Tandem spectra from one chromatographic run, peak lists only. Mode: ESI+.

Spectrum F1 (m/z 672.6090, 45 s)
182.0350	18
191.0403	33
263.0581	30
272.0661	26
279.0361	15
281.0776	19
321.0523	21
353.0899	46
362.0948	100
483.1018	12

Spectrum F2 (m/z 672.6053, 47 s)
182.0300	16
191.0368	25
242.0544	14
263.0640	34
272.0704	27
281.0709	15
321.0454	24
353.0863	18
362.0979	100
483.1118	19

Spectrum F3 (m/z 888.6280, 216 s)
120.0806	11
183.1496	34
189.1205	9
191.1158	8
211.1459	27
258.1364	7
286.1766	100
287.1813	13
758.4081	9
774.3764	11

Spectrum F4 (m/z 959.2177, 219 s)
183.1521	32
184.1504	14
211.1435	28
286.1767	100
287.1795	26
346.1242	7
386.2435	7
801.1420	6
858.4304	8
858.9133	9

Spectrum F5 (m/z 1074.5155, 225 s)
183.1470	38
189.1179	10
211.1450	26
286.1770	100
287.1826	16
288.1745	10
896.7285	13
940.0868	12
979.1268	10
979.4625	12

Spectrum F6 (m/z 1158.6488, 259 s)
199.1799	68
227.1741	100
340.2647	38
426.2356	38
711.4124	38
784.9446	50
862.4777	40
1143.6569	59
1144.6492	44
1158.6451	64

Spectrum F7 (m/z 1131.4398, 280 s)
183.1485	100
185.1640	66
197.1273	43
211.1429	49
213.1590	60
310.2146	49
354.1776	47
453.2445	54
552.3159	59
784.9426	44

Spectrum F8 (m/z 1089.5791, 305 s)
136.0748	23
183.1484	30
211.1407	27
226.1198	100
228.1351	18
282.1834	19
327.1653	26
436.2526	26
453.2421	18
523.3185	17

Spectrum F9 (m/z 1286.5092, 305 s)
183.1476	18
199.1250	21
211.1447	43
226.1180	100
323.1693	26
327.1617	18
436.2553	62
437.2547	21
470.2465	19
511.2837	22

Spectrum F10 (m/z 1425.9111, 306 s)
183.1472	37
211.1459	32
226.1176	100
356.1996	23
436.2558	60
437.2623	25
511.2853	26
624.3685	37
640.3700	25
641.3721	23

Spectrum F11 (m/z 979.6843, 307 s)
136.0743	20
183.1494	53
197.1277	19
198.1250	31
211.1446	53
226.1176	100
354.1755	21
436.2490	20
598.3074	18
624.3715	20

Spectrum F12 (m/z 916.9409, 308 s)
183.1487	64
211.1445	29
226.1182	100
226.1538	26
227.1200	17
323.1700	27
354.1771	21
624.3715	29
640.3793	25
640.8879	18

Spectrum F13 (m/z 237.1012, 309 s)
124.9993	4
135.0016	5
136.1133	6
163.0565	5
178.1225	6
183.0678	12
201.0840	6
219.0892	21
223.0102	3
237.0997	100

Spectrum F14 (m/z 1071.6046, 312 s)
169.1306	25
183.1499	37
211.1427	39
226.1177	100
323.1714	46
436.2605	42
598.3048	22
624.3679	22
946.5338	21
1059.6268	20

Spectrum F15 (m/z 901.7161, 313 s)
183.1499	33
197.1290	22
203.1240	23
211.1436	44
226.1190	100
227.1185	23
323.1707	23
325.1826	20
327.1649	21
436.2513	21

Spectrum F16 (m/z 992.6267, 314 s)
183.1502	53
197.1272	25
211.1445	53
226.1163	100
227.1223	38
286.1397	35
354.1746	29
399.2200	25
598.3067	29
624.3658	26

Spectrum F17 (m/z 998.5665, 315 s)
183.1486	45
211.1440	43
226.1200	100
227.1203	23
268.1291	34
323.1723	45
354.1787	33
381.2111	26
453.2479	24
624.3732	25

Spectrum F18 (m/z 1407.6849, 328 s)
86.0956	36
129.1044	73
136.0735	43
183.1069	26
216.0940	23
228.1316	22
358.1360	31
1405.9897	24
1406.1150	25
1407.6899	100

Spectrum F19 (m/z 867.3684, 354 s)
149.0152	6
198.1232	6
274.1277	6
302.9301	8
346.9155	5
453.1658	100
454.1713	32
455.1708	15
548.6328	5
605.0249	6

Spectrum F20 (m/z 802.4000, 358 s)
188.0918	10
220.0386	31
337.2732	100
478.2930	10
538.2889	25
556.3000	64
557.3111	22
586.3114	24
604.3341	14
605.3221	12

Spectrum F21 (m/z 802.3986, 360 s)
152.0732	18
188.0951	12
206.1017	10
220.0367	13
337.2733	63
338.2797	14
478.2852	11
538.2929	37
556.3030	100
557.3051	38

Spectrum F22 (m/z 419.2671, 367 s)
211.0999	15
212.1050	2
229.1106	17
247.1215	70
248.1252	7
265.1317	100
266.1363	11
267.1363	5
283.1420	13
419.2646	3

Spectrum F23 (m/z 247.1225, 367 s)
96.0598	11
105.0694	7
124.0819	7
128.9881	14
145.0272	9
195.1277	8
208.0591	8
211.0991	21
229.1098	15
247.1214	100

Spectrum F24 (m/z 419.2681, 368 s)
138.0565	1
211.1000	9
229.1083	16
247.1210	40
247.2093	1
248.1263	5
249.1183	2
265.1322	100
266.1331	11
283.1422	8

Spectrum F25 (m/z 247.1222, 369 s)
108.0936	54
128.9839	51
148.0897	51
165.0089	49
170.9935	73
172.9451	40
191.0432	42
203.1510	49
229.1127	100
231.1505	45

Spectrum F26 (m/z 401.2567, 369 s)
119.0843	7
211.1020	13
229.1094	35
247.1204	56
248.1229	14
265.1328	100
266.1375	7
283.1392	6
291.1611	6
383.0452	7

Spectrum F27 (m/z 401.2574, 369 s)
211.1026	17
229.1093	22
247.1201	68
249.1495	8
265.1326	100
266.1385	8
283.1413	16
288.1604	6
325.1660	10
327.1882	11

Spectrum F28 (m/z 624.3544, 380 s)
337.2795	2
351.9592	2
393.9695	3
413.9781	2
455.9861	3
475.9928	3
477.9899	5
540.0072	15
558.0146	5
622.0285	100

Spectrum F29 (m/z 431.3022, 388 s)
149.0130	34
167.0227	53
203.1102	36
223.0484	100
257.1419	33
275.1517	84
293.1645	31
294.1964	30
331.1793	59
349.1899	69

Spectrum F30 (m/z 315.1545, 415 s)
105.0319	7
112.9894	5
150.0639	6
219.1740	6
239.1324	17
257.1387	26
271.1117	5
275.1526	100
276.1565	12
293.1609	26

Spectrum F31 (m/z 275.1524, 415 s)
93.0350	3
179.0221	2
199.0647	2
199.9949	2
239.1335	15
240.1365	2
257.1446	23
258.1533	2
259.1737	4
275.1536	100

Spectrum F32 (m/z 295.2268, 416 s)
134.1077	2
180.0685	2
211.0736	2
239.1326	18
257.1417	32
258.1456	4
275.1515	100
276.1628	12
279.1470	2
293.1624	41

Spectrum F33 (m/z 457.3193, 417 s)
239.1317	11
240.1374	2
257.1423	19
275.1529	100
276.1570	15
277.1584	4
277.1874	6
293.1638	40
294.1679	5
311.1736	5

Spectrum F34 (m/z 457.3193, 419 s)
239.1332	15
257.1425	23
275.1524	100
276.1573	16
277.1557	2
277.1812	3
293.1631	36
294.1660	6
311.1735	6
353.2018	3

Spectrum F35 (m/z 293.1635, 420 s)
179.0250	4
216.0513	3
239.1303	23
240.1327	12
257.1456	24
258.1447	13
275.0916	4
275.1514	100
276.1557	19
293.1618	52

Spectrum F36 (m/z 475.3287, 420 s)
239.1338	12
240.1377	4
257.1427	23
258.1479	7
275.1520	100
276.1564	16
293.1624	50
294.1629	11
311.1695	6
319.2227	4

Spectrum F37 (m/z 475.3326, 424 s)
167.0280	5
239.1335	11
257.1422	24
258.1483	8
275.1519	100
293.0820	5
293.1632	50
299.0452	5
311.1755	26
457.3133	7

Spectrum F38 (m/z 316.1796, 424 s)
105.0320	9
119.0850	11
149.0632	13
173.1360	6
239.1314	9
257.1432	28
258.1476	9
275.1521	100
276.1587	13
293.1629	38

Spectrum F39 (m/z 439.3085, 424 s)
239.1324	20
244.9662	7
257.1406	22
269.0445	10
275.1532	100
276.1567	17
293.1656	65
323.0112	8
351.1877	8
352.2190	7

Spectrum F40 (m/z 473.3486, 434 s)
131.0012	21
167.0231	25
217.1283	47
223.0482	58
285.1751	32
303.1840	100
321.1944	21
322.2265	30
359.2094	50
377.2197	37

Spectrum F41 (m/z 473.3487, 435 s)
167.0194	30
217.1288	36
223.0475	63
267.1625	26
303.1840	100
321.1965	22
322.2251	26
359.2115	55
377.2198	34
473.3434	28

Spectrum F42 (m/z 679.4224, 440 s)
267.1605	24
285.1706	18
303.1847	100
315.1596	24
321.1956	24
341.1971	26
359.2085	55
375.2508	23
377.2201	29
569.4095	23

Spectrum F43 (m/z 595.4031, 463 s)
301.2005	5
313.2708	6
317.1795	65
318.1828	14
319.1715	3
335.1881	100
336.1916	17
337.1938	5
339.2895	7
354.2026	4

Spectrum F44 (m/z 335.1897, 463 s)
140.9827	15
174.9910	18
185.0149	11
201.0009	13
203.0212	11
241.0502	13
317.1768	67
318.1800	18
333.1679	16
335.1905	100

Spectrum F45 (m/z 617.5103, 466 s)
285.9431	12
313.2706	21
319.1924	13
335.1878	20
337.2045	38
341.1808	41
475.9991	13
539.9998	15
558.0156	19
617.5081	100

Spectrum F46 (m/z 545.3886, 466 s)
182.0298	4
213.0377	4
317.1764	36
318.1802	10
335.1897	100
336.1929	16
353.2003	4
374.1204	4
401.1547	5
514.0358	5

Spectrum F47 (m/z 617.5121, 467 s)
184.0743	43
335.1949	16
337.2000	31
341.1800	32
393.9754	21
413.9858	16
475.9863	27
477.9882	27
540.0085	70
617.5081	100

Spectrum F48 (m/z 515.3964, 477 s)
167.0240	25
223.0488	87
231.1428	68
313.2058	45
331.2154	100
332.2169	21
350.2574	61
350.7622	19
387.2427	49
405.2573	36

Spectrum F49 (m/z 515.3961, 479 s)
112.0280	21
149.0140	20
167.0233	22
223.0495	81
231.1429	38
295.1933	25
313.2062	44
331.2157	77
350.2592	100
387.2421	53

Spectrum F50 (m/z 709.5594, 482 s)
184.0722	5
186.0762	2
353.2667	100
354.2713	21
363.2637	3
363.7611	2
377.2599	2
379.2826	75
380.2840	15
381.2869	3

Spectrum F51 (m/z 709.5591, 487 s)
184.0745	6
185.0801	1
353.2657	37
354.2703	6
355.2776	2
376.2824	2
379.2820	100
380.2848	22
381.2942	4
706.5184	1

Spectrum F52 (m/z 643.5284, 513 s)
125.0008	3
151.0754	3
184.0723	13
216.9718	3
257.0883	3
339.2930	8
340.3024	4
361.2724	6
641.4596	7
643.5253	100

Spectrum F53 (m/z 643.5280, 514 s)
156.0666	4
184.0749	13
243.1746	5
339.2966	9
340.3016	6
544.0951	4
547.0153	4
641.4210	12
641.9357	20
643.5220	100

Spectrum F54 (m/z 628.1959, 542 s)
223.0640	56
225.0439	40
266.9974	24
285.0096	48
299.0609	59
300.0707	16
355.0716	100
356.0723	35
359.0312	34
371.1022	20

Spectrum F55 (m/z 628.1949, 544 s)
223.0631	29
225.0465	33
285.0186	24
299.0609	73
301.0612	19
355.0696	100
356.0687	22
359.0259	28
371.1049	15
429.0912	19

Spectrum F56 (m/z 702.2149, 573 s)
184.0739	50
223.0655	44
225.0421	26
285.0096	47
299.0629	54
339.2912	26
355.0710	100
359.0307	62
371.1004	24
429.0906	25

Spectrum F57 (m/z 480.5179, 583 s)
95.0812	4
228.2292	5
261.9007	4
264.2695	15
282.2793	4
283.2352	4
332.0296	4
339.2935	6
389.8172	4
480.5143	100

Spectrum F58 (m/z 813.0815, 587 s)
117.0899	26
175.1319	30
184.0730	100
185.0826	19
233.1743	23
313.1993	15
331.2143	16
389.2527	22
390.2407	15
621.4115	21

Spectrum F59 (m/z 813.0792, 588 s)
117.0909	29
175.1370	17
184.0728	100
233.1770	28
331.2108	30
389.2601	18
447.2957	52
465.3383	18
563.3765	26
679.4628	37

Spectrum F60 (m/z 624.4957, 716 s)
185.0130	3
261.0486	2
313.2766	4
331.9554	5
393.9699	8
455.9875	2
477.9826	6
540.0051	13
558.0145	4
622.0287	100

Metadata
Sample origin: Homo sapiens
MS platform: maXis
Run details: method: positive ESI, C18 RP-UPLC, maXis Impact, 10 uL injection; clinical group: healthy; material: breast milk; extract: methanol-water (4:1)
Keywords: breast milk, GNPS, SEED CMI
